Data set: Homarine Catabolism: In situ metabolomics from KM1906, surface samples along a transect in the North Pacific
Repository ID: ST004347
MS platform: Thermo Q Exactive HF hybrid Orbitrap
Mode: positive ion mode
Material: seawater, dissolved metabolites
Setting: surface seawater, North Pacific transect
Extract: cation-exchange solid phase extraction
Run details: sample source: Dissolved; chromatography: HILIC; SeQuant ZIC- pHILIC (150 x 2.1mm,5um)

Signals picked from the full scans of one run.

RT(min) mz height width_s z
19.40 112.062 2.4e5 12 -
19.40 124.087 2.0e5 87 -
19.40 212.074 1.9e5 21 -
19.40 102.092 1.0e5 620 -
19.43 98.072 1.8e5 179 -
19.45 119.069 2.8e5 70 1
19.56 111.092 1.2e5 160 1
19.73 92.037 1.7e5 52 -
20.32 113.107 3.0e5 105 -
20.40 119.069 2.3e5 20 -
20.49 119.069 2.3e5 5 -
20.57 100.076 2.6e5 10 -
20.58 61.040 5.2e5 406 -
20.63 92.037 1.6e5 86 -
20.81 124.087 1.6e5 15 -
21.12 75.056 4.0e5 54 -
21.36 119.069 2.5e5 27 -
21.74 212.074 3.1e5 17 1
21.76 100.076 3.5e5 67 1
21.76 112.062 2.8e5 13 -
21.76 72.081 2.7e5 15 -
21.76 210.058 1.5e5 117 -
21.77 60.045 2.5e5 280 -
21.84 74.061 1.0e5 286 -
21.94 104.071 3.7e5 5 -
